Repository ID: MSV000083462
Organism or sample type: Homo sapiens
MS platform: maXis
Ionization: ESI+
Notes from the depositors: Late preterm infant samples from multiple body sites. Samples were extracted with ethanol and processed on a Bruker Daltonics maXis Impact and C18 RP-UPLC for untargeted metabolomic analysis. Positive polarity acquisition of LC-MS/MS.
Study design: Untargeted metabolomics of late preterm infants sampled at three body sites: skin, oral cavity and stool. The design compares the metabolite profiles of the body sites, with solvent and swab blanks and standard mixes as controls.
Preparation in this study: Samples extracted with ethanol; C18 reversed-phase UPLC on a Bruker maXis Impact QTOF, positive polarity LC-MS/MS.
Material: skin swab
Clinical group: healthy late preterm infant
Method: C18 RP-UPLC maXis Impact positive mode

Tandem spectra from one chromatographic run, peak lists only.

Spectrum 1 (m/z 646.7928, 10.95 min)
x=99.078 y=153, x=117.091 y=128, x=186.124 y=175, x=232.114 y=176, x=233.176 y=145, x=255.164 y=124, x=262.135 y=130, x=313.202 y=163, x=331.217 y=104, x=337.108 y=1000, x=342.220 y=123, x=351.229 y=137, x=380.249 y=227, x=389.255 y=216, x=409.266 y=153, x=409.766 y=116, x=438.295 y=200, x=438.796 y=97, x=447.289 y=272, x=458.311 y=105, x=467.311 y=297, x=467.816 y=141, x=496.333 y=178, x=497.340 y=104, x=505.332 y=260, x=554.381 y=176, x=563.382 y=271, x=564.388 y=122, x=603.414 y=108, x=621.421 y=381

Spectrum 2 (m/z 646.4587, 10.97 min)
x=117.093 y=192, x=174.071 y=327, x=175.134 y=388, x=203.100 y=357, x=232.112 y=287, x=261.136 y=344, x=313.200 y=425, x=331.211 y=243, x=337.107 y=1000, x=342.223 y=182, x=351.229 y=283, x=380.248 y=353, x=389.254 y=647, x=390.257 y=178, x=409.270 y=645, x=429.286 y=285, x=438.290 y=764, x=438.801 y=208, x=439.295 y=178, x=447.298 y=535, x=467.309 y=344, x=467.809 y=217, x=496.334 y=685, x=505.334 y=575, x=554.376 y=304, x=563.379 y=549, x=564.381 y=257, x=583.407 y=215, x=621.421 y=514, x=622.418 y=180

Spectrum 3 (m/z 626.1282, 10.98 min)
x=477.993 y=23, x=478.992 y=28, x=540.011 y=27, x=541.008 y=100, x=559.025 y=28, x=622.033 y=102, x=623.035 y=1000, x=623.386 y=42, x=624.039 y=188

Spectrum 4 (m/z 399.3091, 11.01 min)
x=133.976 y=70, x=396.427 y=242, x=397.299 y=55, x=397.424 y=139, x=399.312 y=1000

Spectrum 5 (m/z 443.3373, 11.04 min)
x=441.326 y=85, x=443.337 y=1000

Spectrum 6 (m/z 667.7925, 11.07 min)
x=371.242 y=53, x=389.252 y=41, x=409.776 y=42, x=438.286 y=52, x=447.293 y=51, x=467.311 y=37, x=467.815 y=31, x=505.335 y=55, x=506.340 y=37, x=621.424 y=51, x=667.792 y=1000

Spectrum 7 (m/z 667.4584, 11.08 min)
x=174.074 y=28, x=186.126 y=32, x=203.093 y=27, x=232.113 y=25, x=233.173 y=26, x=371.244 y=29, x=380.244 y=40, x=389.254 y=46, x=409.768 y=24, x=423.187 y=23, x=438.288 y=39, x=438.795 y=28, x=447.293 y=44, x=448.307 y=22, x=467.305 y=35, x=554.886 y=27, x=558.032 y=27, x=563.381 y=38, x=621.414 y=51, x=622.427 y=22, x=667.457 y=1000

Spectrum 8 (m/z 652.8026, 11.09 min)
x=99.081 y=46, x=108.086 y=100, x=115.076 y=83, x=117.091 y=83, x=175.136 y=99, x=337.107 y=1000, x=338.110 y=205, x=389.253 y=46, x=447.290 y=51, x=621.427 y=84, x=649.441 y=54

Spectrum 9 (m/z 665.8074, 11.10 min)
x=117.087 y=336, x=157.107 y=324, x=157.127 y=394, x=186.129 y=477, x=380.247 y=365, x=389.246 y=502, x=409.272 y=1000, x=438.293 y=473, x=438.796 y=515, x=447.294 y=801, x=448.305 y=382, x=467.310 y=647, x=467.816 y=519, x=496.335 y=465, x=505.336 y=568, x=563.370 y=639, x=603.403 y=365, x=621.416 y=481, x=622.428 y=502, x=663.443 y=457

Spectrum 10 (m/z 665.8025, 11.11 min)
x=81.032 y=295, x=87.044 y=372, x=157.115 y=267, x=174.074 y=410, x=175.133 y=465, x=203.094 y=518, x=313.199 y=389, x=342.211 y=385, x=351.226 y=438, x=371.231 y=285, x=379.739 y=271, x=380.247 y=982, x=380.754 y=451, x=389.252 y=643, x=409.270 y=729, x=409.765 y=427, x=438.288 y=1000, x=438.792 y=556, x=447.301 y=573, x=466.816 y=299, x=467.316 y=663, x=496.342 y=757, x=505.333 y=410, x=506.340 y=569, x=563.375 y=497, x=583.399 y=413, x=621.401 y=420, x=622.421 y=337, x=641.934 y=267, x=663.471 y=771

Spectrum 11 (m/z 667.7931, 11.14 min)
x=117.091 y=11, x=155.079 y=12, x=174.075 y=21, x=175.136 y=17, x=186.127 y=15, x=233.177 y=11, x=331.216 y=12, x=342.224 y=22, x=351.229 y=18, x=371.239 y=17, x=380.250 y=28, x=380.754 y=20, x=389.255 y=43, x=409.271 y=36, x=429.289 y=12, x=438.290 y=37, x=438.787 y=17, x=447.295 y=48, x=467.321 y=19, x=467.818 y=16, x=495.323 y=19, x=496.332 y=31, x=496.832 y=25, x=503.317 y=14, x=505.338 y=36, x=525.347 y=27, x=554.879 y=12, x=563.382 y=26, x=564.389 y=17, x=583.931 y=11, x=621.422 y=54, x=622.396 y=15, x=667.792 y=1000

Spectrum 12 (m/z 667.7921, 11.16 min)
x=117.092 y=15, x=175.134 y=15, x=186.123 y=13, x=273.190 y=12, x=313.200 y=11, x=322.205 y=11, x=331.208 y=15, x=351.230 y=24, x=380.245 y=27, x=380.754 y=10, x=389.252 y=30, x=409.271 y=26, x=409.770 y=11, x=437.787 y=10, x=438.294 y=36, x=438.790 y=19, x=439.290 y=14, x=447.296 y=33, x=448.303 y=12, x=467.306 y=30, x=467.819 y=19, x=496.337 y=33, x=496.842 y=11, x=505.335 y=34, x=525.357 y=18, x=525.857 y=11, x=563.382 y=24, x=621.424 y=33, x=622.420 y=17, x=666.215 y=13, x=667.791 y=1000
